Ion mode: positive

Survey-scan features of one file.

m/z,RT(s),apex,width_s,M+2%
581.154,248,5.9e1,5,-
757.219,248,5.4e1,4,-
588.142,249,2.7e1,5,-
1748.373,249,3.3e1,3,-
529.127,249,1.9e1,2,-
664.078,250,5.9e1,6,-
1185.243,250,5.0e1,3,-
603.108,250,3.9e1,6,-
1151.277,250,3.7e1,4,-
445.118,250,3.0e1,4,-
900.665,250,1.5e1,2,-
331.557,250,1.9e1,5,-
340.075,251,5.1e1,3,-
551.137,251,4.5e1,3,-
618.577,251,2.0e1,4,-
112.016,251,1.3e1,6,-
484.232,252,3.8e1,3,-
158.006,252,2.0e1,6,-
577.157,253,3.8e1,3,-
613.166,253,2.3e1,5,-
410.202,253,1.2e1,5,-
115.969,254,1.0e1,3,-
128.953,255,3.6e1,8,-
612.170,255,3.2e1,4,-
141.961,255,3.1e1,19,-
145.938,255,1.4e1,10,-
627.347,255,1.3e1,3,-
633.117,256,3.5e1,4,-
186.958,257,2.8e1,3,-
445.257,257,1.1e1,4,-
617.154,257,6.0e1,3,-
594.153,257,4.2e1,9,-
1189.323,257,3.2e1,3,-
325.038,258,1.8e1,4,-
110.016,258,9.1e0,6,-
100.510,260,9.1e0,3,-
340.081,260,1.9e1,3,-
610.284,260,1.7e1,4,-
737.157,261,6.2e1,4,-
186.962,261,2.7e1,5,-
111.984,261,1.7e1,12,-
488.117,261,1.4e1,3,-
679.341,261,1.5e1,4,-
443.196,261,1.1e1,4,-
114.969,261,8.1e0,5,-
130.970,262,5.3e1,16,-
608.958,262,3.3e1,4,-
651.262,262,9.1e0,4,-
355.107,262,3.5e1,4,-
105.035,263,5.6e1,3,-
395.106,263,4.1e1,2,-
406.062,263,3.3e1,3,-
320.083,264,1.9e1,3,-
623.125,265,6.1e1,4,-
1544.399,265,5.0e1,3,-
1464.311,265,4.2e1,2,-
1466.315,265,2.6e1,3,-
177.057,265,1.8e1,5,-
373.247,265,5.9e1,3,-
840.124,265,4.5e1,3,-
768.080,265,2.0e1,4,-
845.110,265,1.8e1,3,-
785.195,266,5.2e1,4,-
602.824,266,1.4e1,3,-
112.017,266,1.3e1,7,-
576.130,266,2.9e1,4,-
202.092,268,2.2e1,5,-
249.111,268,4.1e1,4,-
209.080,268,2.5e1,4,-
737.416,269,5.3e1,4,-
111.020,269,3.7e1,5,-
737.739,269,3.4e1,3,-
186.959,269,3.4e1,3,-
612.176,269,3.2e1,5,-
112.015,270,1.5e1,5,-
100.510,270,1.2e1,5,-
374.233,270,6.4e1,2,-
802.225,270,6.1e1,3,-
514.908,271,5.6e1,2,-
594.164,271,3.6e1,7,-
201.129,271,2.4e1,3,-
777.083,272,4.1e1,2,-
668.153,272,1.2e1,5,-
333.222,272,2.6e1,2,-
186.964,273,3.3e1,4,-
439.117,273,1.6e1,5,-
147.045,273,2.7e1,4,-
564.352,273,2.6e1,3,-
439.104,273,1.5e1,4,-
113.966,274,5.1e1,41,-
480.232,274,5.8e1,3,-
111.983,274,1.9e1,4,-
790.186,275,1.1e1,3,-
111.020,275,3.5e1,11,-
186.957,275,3.0e1,5,-
128.954,276,4.6e1,14,-
756.311,277,1.8e1,3,-
115.969,277,1.0e1,4,-
356.232,277,4.8e1,4,-
363.147,278,5.8e1,2,-
